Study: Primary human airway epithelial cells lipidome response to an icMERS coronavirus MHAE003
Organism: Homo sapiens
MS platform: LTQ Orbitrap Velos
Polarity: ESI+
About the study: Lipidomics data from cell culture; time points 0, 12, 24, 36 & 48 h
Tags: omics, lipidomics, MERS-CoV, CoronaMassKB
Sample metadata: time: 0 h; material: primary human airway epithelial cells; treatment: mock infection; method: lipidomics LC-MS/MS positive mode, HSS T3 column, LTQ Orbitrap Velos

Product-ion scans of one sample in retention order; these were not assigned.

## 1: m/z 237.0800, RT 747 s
116.9680 | 96.73
134.9785 | 10.50
149.0596 | 2.28
152.9891 | 3.52
179.1431 | 2.35
195.0360 | 100.00
219.1378 | 3.33
219.1737 | 2.68
237.0828 | 4.60

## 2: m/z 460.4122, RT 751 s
140.0751 | 9.25
321.2755 | 27.17
347.3083 | 6.73
348.2969 | 100.00
349.3108 | 7.35
403.1752 | 2.69
404.2202 | 13.75
405.3041 | 2.21
442.2022 | 2.03

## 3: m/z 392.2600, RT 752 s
207.1122 | 5.61
224.1392 | 3.18
289.1789 | 2.52
290.1827 | 5.89
306.1808 | 12.41
307.1843 | 39.26
308.1971 | 100.00
374.2431 | 45.78

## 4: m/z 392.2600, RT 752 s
289.2242 | 6.15
290.2047 | 5.92
306.2127 | 5.50
307.2181 | 20.19
308.2189 | 24.82
374.2564 | 100.00
374.8945 | 6.77

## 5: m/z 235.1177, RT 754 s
97.0807 | 5.29
113.1058 | 10.70
121.1602 | 4.84
123.0787 | 7.15
135.0307 | 6.50
138.1113 | 5.86
149.0784 | 9.55
151.1401 | 9.17
165.1858 | 14.00
167.0712 | 11.98
177.1717 | 9.15
178.2317 | 14.14
179.0765 | 57.37
189.1838 | 8.22
191.2061 | 5.18
207.1186 | 5.45
217.1498 | 100.00
217.7557 | 8.37

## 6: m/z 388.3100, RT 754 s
163.0661 | 5.33
300.2123 | 4.24
325.2921 | 10.16
343.2005 | 12.25
353.3245 | 2.26
355.3217 | 8.01
370.3357 | 8.07
371.3335 | 100.00
371.9444 | 7.07
373.2331 | 5.58

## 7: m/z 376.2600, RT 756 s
100.1189 | 17.85
149.1361 | 6.16
230.8720 | 7.92
274.1963 | 8.63
292.2325 | 18.55
293.2228 | 28.78
302.2345 | 15.42
306.2450 | 8.05
313.2582 | 8.96
316.3626 | 10.86
320.0345 | 15.53
331.3015 | 17.18
332.2780 | 5.79
333.3215 | 10.01
334.3383 | 6.64
357.4239 | 17.13
358.3206 | 100.00
359.2250 | 18.39

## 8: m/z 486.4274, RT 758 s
140.0611 | 13.10
210.1652 | 2.32
301.2945 | 2.25
347.2940 | 24.96
348.2758 | 6.85
373.3381 | 12.88
374.2992 | 100.00
375.2703 | 11.83
405.3929 | 3.64
423.2609 | 8.26
426.4430 | 2.48
429.4084 | 2.10
430.7454 | 5.51
441.2630 | 10.11
451.2313 | 4.20
468.3560 | 9.47
469.2656 | 10.71
477.4045 | 2.45

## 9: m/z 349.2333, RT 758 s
123.0876 | 4.85
140.1542 | 5.52
149.0676 | 13.46
179.0902 | 7.63
187.1193 | 5.56
191.1341 | 8.06
199.1768 | 21.88
235.2701 | 4.97
289.3150 | 5.90
291.3575 | 9.64
293.1682 | 7.86
303.3729 | 11.40
307.3332 | 6.60
313.2984 | 13.10
317.2889 | 5.66
321.2935 | 8.41
331.2642 | 100.00
332.2759 | 8.56

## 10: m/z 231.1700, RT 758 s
95.0857 | 3.78
107.0493 | 6.91
109.1012 | 50.76
133.0648 | 10.83
135.0803 | 70.14
147.0803 | 22.60
149.0593 | 4.01
149.0959 | 32.26
161.0960 | 36.13
175.0158 | 5.62
175.0763 | 4.70
175.1116 | 100.00
175.1480 | 15.27
189.0896 | 4.31
189.1272 | 43.48
203.1065 | 7.33
203.1428 | 17.95
213.1270 | 4.08

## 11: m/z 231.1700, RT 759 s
109.0974 | 33.57
121.1466 | 2.01
135.0451 | 26.34
147.0385 | 3.21
149.0444 | 15.71
161.1312 | 14.39
173.1678 | 2.25
174.8101 | 100.00
189.1118 | 11.39
203.1211 | 5.58
213.1151 | 5.86

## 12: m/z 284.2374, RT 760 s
83.0957 | 4.37
153.0932 | 4.41
154.1077 | 9.02
186.0909 | 13.39
210.2059 | 4.19
225.1866 | 4.97
226.1960 | 9.22
227.2115 | 6.88
238.2203 | 9.14
239.2648 | 5.84
242.1782 | 11.39
248.2743 | 13.29
252.3162 | 5.04
253.2511 | 7.05
256.2731 | 100.00
265.2771 | 34.62
266.2321 | 97.75
267.2293 | 52.29

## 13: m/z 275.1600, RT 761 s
135.1120 | 11.08
149.0506 | 19.80
153.1437 | 5.82
175.1750 | 6.86
177.1178 | 8.58
187.2279 | 7.35
191.0963 | 16.67
201.0706 | 10.82
203.1848 | 8.04
205.1420 | 17.97
215.1871 | 11.80
217.1744 | 15.21
219.1602 | 48.12
229.1358 | 20.95
231.2636 | 6.92
233.2039 | 17.19
247.2057 | 14.69
257.2023 | 100.00

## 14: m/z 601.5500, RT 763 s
140.0893 | 4.37
348.3170 | 3.74
349.3277 | 4.05
460.4875 | 16.37
461.4752 | 59.03
462.4731 | 19.36
486.5668 | 2.73
487.5192 | 33.45
488.4742 | 100.00
489.4550 | 36.06

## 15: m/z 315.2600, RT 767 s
74.0161 | 17.02
123.1322 | 9.63
138.1001 | 60.64
140.0897 | 22.06
149.1443 | 15.28
193.1830 | 11.66
231.1385 | 12.74
241.2200 | 8.87
250.7750 | 27.47
255.2169 | 10.59
257.2072 | 28.15
259.1815 | 27.03
269.1422 | 21.07
270.9341 | 28.54
273.2574 | 14.98
278.7456 | 43.82
287.3011 | 31.86
297.1636 | 100.00

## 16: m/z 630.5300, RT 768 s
140.0567 | 4.58
379.3450 | 2.92
475.4747 | 3.00
476.4735 | 6.74
490.4571 | 25.24
491.4329 | 78.91
492.0545 | 3.01
500.4245 | 2.51
502.4745 | 7.31
516.4325 | 4.57
517.4518 | 38.89
518.4391 | 100.00
519.1455 | 5.11
612.5480 | 3.12
613.5610 | 4.53

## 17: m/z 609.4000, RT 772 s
227.1542 | 16.67
355.0687 | 21.28
371.1508 | 2.45
496.4706 | 4.18
497.3674 | 3.74
533.4232 | 3.72
549.3239 | 3.16
551.4809 | 5.26
577.3790 | 2.84
591.5358 | 6.21
592.5043 | 39.14
600.9701 | 100.00

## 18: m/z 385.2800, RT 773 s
149.0724 | 6.52
255.1414 | 5.96
283.2551 | 6.35
296.1584 | 7.72
311.2323 | 16.81
315.1913 | 11.07
325.2209 | 7.39
327.2742 | 9.86
329.1362 | 9.38
334.9719 | 7.28
339.2184 | 10.82
340.3367 | 13.65
343.3366 | 5.66
349.2646 | 8.59
351.3649 | 8.43
353.3127 | 21.35
367.2999 | 100.00
368.3071 | 26.90

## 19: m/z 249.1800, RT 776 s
109.1012 | 34.23
135.0804 | 100.00
147.0806 | 18.31
149.0596 | 13.26
149.0960 | 48.65
151.0753 | 59.09
161.0959 | 14.67
163.1117 | 18.33
165.0911 | 16.37
175.1118 | 74.43
177.0912 | 33.96
177.1274 | 13.81
178.0943 | 91.46
179.1066 | 43.91
189.1273 | 15.78
193.1225 | 56.64
230.1619 | 23.52
231.1759 | 37.68

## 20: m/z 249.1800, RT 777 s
109.1209 | 8.04
132.1352 | 9.40
135.0140 | 18.81
149.1489 | 15.38
163.0636 | 5.76
175.0875 | 20.91
177.0917 | 13.24
178.0785 | 22.92
179.0560 | 36.33
189.1251 | 7.93
191.1377 | 9.66
192.1620 | 9.94
193.1053 | 28.10
203.2214 | 11.81
204.2310 | 6.17
205.2016 | 8.97
230.1695 | 14.07
231.1830 | 100.00

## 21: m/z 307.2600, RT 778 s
97.0215 | 15.66
109.1287 | 20.91
123.0958 | 38.72
125.0914 | 10.34
137.0823 | 13.00
149.1099 | 22.75
151.1458 | 9.85
167.1023 | 8.78
175.1167 | 12.90
187.1401 | 11.82
191.1557 | 10.19
193.1517 | 26.49
231.2332 | 20.64
249.2835 | 11.97
250.2185 | 9.84
251.2340 | 9.86
271.1858 | 27.47
289.2450 | 100.00

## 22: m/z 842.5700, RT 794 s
90.0630 | 13.49
121.0647 | 20.39
131.0701 | 11.22
133.0858 | 100.00
134.0891 | 23.41
147.0803 | 18.63
148.0836 | 7.84
149.0959 | 7.87
165.0909 | 17.18
166.0942 | 7.70
177.1120 | 18.76
227.2006 | 10.14
233.1899 | 44.34
234.1931 | 32.20
235.1962 | 8.81
277.2162 | 45.58
278.2193 | 42.97
279.2225 | 17.68

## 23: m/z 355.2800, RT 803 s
103.0583 | 3.30
149.0547 | 11.92
151.1768 | 7.38
171.1078 | 6.17
179.1602 | 3.05
193.1875 | 5.38
205.1015 | 3.44
233.1215 | 89.70
249.2383 | 9.78
267.2421 | 7.68
281.1701 | 9.50
291.2859 | 7.20
295.3271 | 3.62
299.1819 | 27.81
309.2963 | 46.46
319.2769 | 10.52
337.2715 | 100.00
338.2975 | 4.20

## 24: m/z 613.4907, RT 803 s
140.1434 | 100.00
154.0864 | 3.15
273.0864 | 5.89
329.1122 | 7.50
344.2195 | 4.13
348.2882 | 3.24
362.2296 | 9.79
388.2449 | 6.55
442.3284 | 4.39
458.3969 | 8.12
460.4114 | 4.57
474.3531 | 11.80
483.3553 | 19.75
500.3697 | 6.47
501.3655 | 53.76
554.4545 | 2.39
595.4774 | 10.93
613.4881 | 41.09

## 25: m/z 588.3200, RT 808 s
124.1121 | 2.41
133.0646 | 5.61
134.0679 | 3.11
135.0803 | 39.28
136.0837 | 22.69
137.0863 | 2.39
140.1432 | 3.78
173.0961 | 4.38
174.0993 | 2.97
285.1485 | 10.35
286.1519 | 15.98
287.1543 | 9.84
325.1800 | 7.48
326.1830 | 16.33
327.1859 | 11.97
420.2240 | 3.68
421.2279 | 5.11
571.2961 | 100.00

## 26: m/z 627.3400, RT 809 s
123.1172 | 4.92
140.1431 | 39.10
184.1689 | 13.00
195.1004 | 5.84
244.1544 | 18.64
255.1221 | 6.02
326.2320 | 8.42
376.2166 | 4.45
385.2701 | 6.15
472.3768 | 16.47
473.3678 | 6.64
474.3924 | 5.43
487.3634 | 14.23
488.3670 | 15.90
515.3815 | 100.00
541.4466 | 5.88
554.4592 | 6.86
609.4968 | 6.94

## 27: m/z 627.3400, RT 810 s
472.4936 | 32.50
473.4844 | 17.71
487.3690 | 25.93
488.4554 | 25.59
489.4007 | 9.35
514.4702 | 12.16
515.4290 | 100.00
526.8093 | 22.05
541.5369 | 13.02
553.4918 | 13.83
554.5554 | 11.07
567.4240 | 21.91
582.5446 | 11.84
591.5735 | 11.46
597.5386 | 10.77
609.4802 | 33.40
610.3998 | 16.44
618.7128 | 17.29

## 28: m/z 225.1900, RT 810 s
97.1102 | 6.34
109.0848 | 13.73
111.0887 | 7.72
123.0671 | 35.45
124.0676 | 5.36
125.0842 | 6.88
127.0502 | 10.50
137.1096 | 15.55
141.1446 | 10.82
151.0642 | 15.95
155.0702 | 9.59
165.1148 | 10.05
167.1826 | 6.50
169.1594 | 10.10
179.1432 | 54.39
189.1502 | 8.15
207.1347 | 100.00
208.1802 | 9.51

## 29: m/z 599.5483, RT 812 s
140.0695 | 3.70
348.3157 | 5.16
460.4597 | 60.21
486.4969 | 10.37
487.4899 | 100.00
488.4831 | 3.29

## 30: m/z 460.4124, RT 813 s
140.1490 | 10.28
321.3599 | 34.28
338.2613 | 4.86
347.3625 | 8.30
348.3576 | 100.00
349.2689 | 7.17
397.3470 | 5.99
403.3992 | 7.17
404.2758 | 21.42
415.3731 | 4.21
416.4106 | 5.71
425.3926 | 2.58
442.4388 | 10.55
443.3909 | 4.92

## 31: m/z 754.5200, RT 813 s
90.0631 | 14.01
121.0646 | 16.59
122.0680 | 7.01
131.0703 | 9.66
133.0858 | 100.00
134.0891 | 25.20
147.0802 | 12.94
165.0908 | 16.24
166.0943 | 9.03
177.1119 | 19.31
178.1154 | 6.90
227.2001 | 7.40
233.1898 | 32.18
234.1930 | 25.22
235.1963 | 10.03
277.2162 | 41.87
278.2193 | 40.28
279.2224 | 19.64

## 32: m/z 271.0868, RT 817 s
135.1463 | 6.54
149.1931 | 11.97
169.1703 | 7.82
189.1913 | 7.07
193.2132 | 7.63
201.1840 | 8.95
211.1902 | 15.16
212.1745 | 8.62
213.1453 | 10.74
214.9848 | 28.34
225.1166 | 31.71
226.0539 | 8.53
229.2103 | 16.69
235.1473 | 41.14
243.2098 | 15.81
252.2998 | 14.59
253.1942 | 100.00
254.1835 | 19.40

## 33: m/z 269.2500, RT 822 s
109.1078 | 34.01
119.0891 | 6.34
123.1512 | 31.40
127.1305 | 38.31
137.1694 | 23.22
147.1084 | 8.81
149.1653 | 8.70
155.1212 | 6.03
163.1789 | 13.90
165.2080 | 5.45
177.2201 | 9.56
191.1785 | 27.95
205.2379 | 6.49
207.2280 | 5.69
223.1959 | 10.35
225.1968 | 7.79
233.2776 | 100.00
251.2454 | 68.90

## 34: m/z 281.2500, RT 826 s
97.0201 | 5.66
109.1252 | 3.75
123.0781 | 11.51
151.0675 | 4.48
165.1183 | 5.18
179.1188 | 4.30
181.1360 | 5.24
197.1721 | 5.08
205.1433 | 4.64
207.2101 | 6.96
221.1552 | 6.48
223.2064 | 8.69
225.1571 | 5.55
235.2117 | 13.59
245.2050 | 24.88
249.2404 | 6.63
263.2422 | 100.00
264.2729 | 4.15

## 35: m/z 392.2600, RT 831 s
106.9144 | 2.11
122.0742 | 2.13
204.1566 | 2.10
207.2386 | 2.32
223.1289 | 2.49
235.9747 | 2.14
290.1818 | 3.03
306.1815 | 19.51
307.1846 | 52.98
308.1870 | 100.00
351.2351 | 2.12
374.2434 | 19.09

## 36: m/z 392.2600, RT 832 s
170.1397 | 4.24
289.2296 | 12.66
290.2224 | 12.55
306.2329 | 20.32
307.2384 | 70.41
308.2320 | 45.63
309.2154 | 3.86
363.3013 | 4.31
373.3430 | 2.76
374.3140 | 100.00
375.1956 | 2.94

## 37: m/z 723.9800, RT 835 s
90.0630 | 7.90
102.0675 | 6.19
117.0911 | 4.91
121.0646 | 13.54
131.0701 | 11.32
133.0858 | 100.00
134.0892 | 14.39
147.0803 | 8.98
165.0907 | 10.74
175.0962 | 8.03
177.1120 | 28.10
221.1380 | 6.12
247.2056 | 19.13
248.2084 | 11.03
291.2317 | 22.69
292.1905 | 11.19
292.2350 | 16.72
293.2353 | 3.73

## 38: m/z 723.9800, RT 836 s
251.8256 | 4.29
291.2095 | 4.49
308.9774 | 4.67
330.9840 | 5.25
353.0705 | 5.13
374.9595 | 3.95
397.1136 | 3.51
651.3470 | 6.92
652.0820 | 12.56
665.5443 | 3.43
666.4952 | 3.22
670.6929 | 5.94
692.8315 | 7.34
705.7341 | 6.17
706.5813 | 20.21
707.5198 | 5.17
714.8030 | 100.00
715.6333 | 12.61

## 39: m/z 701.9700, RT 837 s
90.0630 | 7.67
102.0674 | 4.23
117.0908 | 7.17
121.0647 | 14.20
131.0702 | 15.03
133.0858 | 100.00
134.0893 | 17.32
147.0802 | 8.39
165.0911 | 10.74
175.0961 | 8.91
177.1119 | 29.74
178.1155 | 7.73
221.1385 | 4.38
247.2050 | 21.22
248.2089 | 10.46
273.2233 | 4.02
291.2317 | 20.02
292.2359 | 15.38

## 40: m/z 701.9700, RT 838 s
221.1045 | 2.55
273.8672 | 3.70
291.2869 | 3.44
309.3528 | 2.56
330.9744 | 3.67
353.2513 | 3.41
397.0049 | 2.48
562.5927 | 2.36
589.6846 | 2.77
629.7480 | 13.72
630.6706 | 5.31
639.7744 | 2.76
648.8675 | 6.26
670.7614 | 6.84
683.6761 | 4.86
684.6040 | 5.08
692.8321 | 100.00
693.6246 | 15.14

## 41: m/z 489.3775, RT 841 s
223.0837 | 4.05
335.2566 | 19.02
376.3052 | 5.35
377.2414 | 100.00
378.1057 | 2.76
417.3588 | 3.85
429.2148 | 2.16
431.2924 | 2.85
433.1358 | 4.21
471.3474 | 15.12
474.4592 | 6.43

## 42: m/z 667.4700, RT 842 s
90.0631 | 37.55
121.0647 | 60.84
122.0678 | 28.93
133.0857 | 100.00
134.0891 | 39.36
147.0801 | 28.88
165.0909 | 23.23
227.2004 | 28.81
233.1898 | 51.61
234.1930 | 88.53
235.1956 | 32.50
277.2156 | 39.38
278.2196 | 54.69
279.2225 | 33.74
323.0945 | 29.54
341.1053 | 84.72
379.1214 | 32.81
607.2371 | 29.22

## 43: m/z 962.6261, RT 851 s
227.2039 | 29.98
359.3575 | 2.02
719.4751 | 3.41
857.7438 | 2.32
901.7705 | 2.43
945.1399 | 11.34
945.7543 | 100.00
946.4583 | 3.60

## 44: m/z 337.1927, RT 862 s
123.1627 | 4.96
149.0316 | 4.33
151.1654 | 5.15
165.1595 | 4.50
191.1774 | 4.28
209.2409 | 6.30
215.1283 | 5.38
225.2277 | 5.61
245.2229 | 4.15
277.2855 | 4.65
279.2180 | 5.21
281.1794 | 49.12
291.2227 | 9.77
292.3330 | 6.46
301.2750 | 15.38
305.3088 | 6.18
309.2270 | 33.81
319.2988 | 100.00

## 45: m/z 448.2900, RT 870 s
210.1721 | 3.74
227.2736 | 3.02
279.2845 | 12.11
336.2477 | 11.69
385.3387 | 5.39
387.3870 | 3.71
388.2554 | 2.37
390.2549 | 100.00
391.1125 | 3.07
402.3405 | 2.39
403.3353 | 5.31
405.3143 | 2.80
412.4756 | 2.23
413.3586 | 2.24
429.2972 | 2.71
430.3947 | 25.76
431.2982 | 9.50
432.1377 | 5.76

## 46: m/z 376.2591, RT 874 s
293.3113 | 5.65
302.1916 | 3.62
313.1716 | 3.46
316.3159 | 3.07
318.3022 | 2.76
320.2744 | 4.29
331.3002 | 5.01
334.3225 | 3.83
340.3051 | 3.12
344.3700 | 2.25
357.3423 | 5.86
358.3262 | 100.00
359.2829 | 4.82

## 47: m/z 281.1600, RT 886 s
111.1502 | 4.05
123.0864 | 8.45
149.0201 | 10.86
150.0038 | 11.68
151.0400 | 16.65
165.1295 | 3.76
181.2332 | 4.79
205.1243 | 18.79
206.0989 | 39.53
207.0572 | 100.00
211.1224 | 5.89
221.2266 | 5.29
223.0962 | 10.34
224.1957 | 3.82
225.1584 | 9.55
245.1936 | 20.32
263.2435 | 87.94
264.1640 | 13.79

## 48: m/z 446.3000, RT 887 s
227.1754 | 9.95
383.2676 | 3.17
413.3963 | 2.37
428.3488 | 6.34
429.2878 | 4.17
430.1316 | 4.42
437.8010 | 100.00
438.4632 | 10.02

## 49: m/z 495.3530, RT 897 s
104.1069 | 4.03
140.1435 | 2.97
184.0731 | 100.00
185.0767 | 26.04
233.1505 | 5.08
245.1508 | 5.73
306.1826 | 3.66
383.2667 | 2.72
390.2393 | 6.33
408.2480 | 11.38
449.3463 | 7.02

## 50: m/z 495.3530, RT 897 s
184.0551 | 11.27
185.0791 | 2.87
382.2870 | 2.02
408.2869 | 100.00
409.0917 | 2.36
435.2438 | 2.30
437.4647 | 3.27
476.3824 | 5.70
477.4238 | 14.72

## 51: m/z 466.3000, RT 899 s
100.1119 | 2.74
109.1012 | 2.08
140.1429 | 6.19
149.0594 | 2.77
216.1065 | 2.81
289.1643 | 2.96
306.1806 | 5.61
390.2379 | 16.89
408.2485 | 100.00

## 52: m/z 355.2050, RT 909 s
149.0859 | 2.56
177.1439 | 3.20
231.1578 | 25.81
281.2515 | 2.80
286.2720 | 4.58
287.1598 | 100.00
287.8617 | 7.46
299.1580 | 43.85
299.7761 | 3.01
337.2878 | 6.35

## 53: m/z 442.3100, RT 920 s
279.3324 | 5.15
319.2643 | 8.01
320.1995 | 8.86
337.2436 | 5.77
339.3268 | 8.31
353.3706 | 5.55
355.2690 | 8.29
357.1729 | 7.90
361.3322 | 13.95
379.3430 | 100.00
382.3558 | 8.46
384.3958 | 5.08
386.4156 | 5.06
397.3408 | 60.11
407.3560 | 6.97
423.6666 | 7.92
424.4051 | 40.23
425.3578 | 33.35

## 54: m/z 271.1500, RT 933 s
93.0699 | 9.56
121.0647 | 100.00
133.0858 | 11.13
147.0803 | 5.82
165.0910 | 26.20
209.1173 | 2.32
215.1428 | 2.51

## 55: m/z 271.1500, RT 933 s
89.0748 | 26.03
121.0623 | 11.02
133.0858 | 28.03
147.1175 | 2.44
165.0938 | 100.00
177.0561 | 30.47
183.1117 | 14.89
209.1306 | 48.29
215.1505 | 2.62
225.2390 | 2.03
227.2094 | 9.66
243.2983 | 2.19
253.1782 | 13.00

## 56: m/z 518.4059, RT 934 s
363.3232 | 100.00
364.3285 | 44.53
379.4510 | 5.49
389.3427 | 23.28
390.4039 | 38.26
405.3519 | 2.84
406.4413 | 4.66
444.4239 | 10.26
445.4640 | 4.29
446.4289 | 7.76
455.2403 | 3.31
460.3947 | 3.11
462.3389 | 5.69
473.4567 | 5.58
500.4459 | 11.43
501.4343 | 11.03
503.4649 | 8.42

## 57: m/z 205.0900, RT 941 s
95.1166 | 10.53
121.1642 | 12.52
135.0558 | 65.62
135.9930 | 3.33
145.1812 | 2.44
147.1532 | 7.67
149.1023 | 100.00
163.0685 | 39.58
164.1539 | 6.98
177.0904 | 6.17
178.1780 | 3.49
187.1754 | 28.61

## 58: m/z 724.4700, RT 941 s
103.0390 | 100.00
104.0423 | 15.82
105.0431 | 3.89
121.0647 | 6.79
133.0859 | 5.19
147.0652 | 9.23
147.0803 | 5.00
148.0685 | 2.42
165.0911 | 6.90
166.0944 | 2.85
191.0919 | 2.15
209.1171 | 2.17
233.1900 | 11.79
234.1933 | 8.94
235.1175 | 3.45
277.2164 | 15.33
278.2195 | 14.78
279.2227 | 3.38

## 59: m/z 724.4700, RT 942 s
191.0588 | 11.04
233.1983 | 9.03
234.2715 | 8.32
235.1200 | 42.58
236.0960 | 21.34
277.2078 | 38.67
278.1998 | 37.13
279.1689 | 25.78
280.1653 | 13.31
321.2355 | 20.37
322.2428 | 22.78
323.1829 | 13.77
324.2003 | 7.36
593.3812 | 10.88
594.3861 | 29.32
595.4608 | 10.17
706.5621 | 100.00
707.5386 | 39.16

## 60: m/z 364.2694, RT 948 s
207.1565 | 2.44
263.1356 | 13.98
319.1845 | 100.00
320.3454 | 2.10
345.3374 | 4.39
346.3201 | 14.50
347.2551 | 2.98
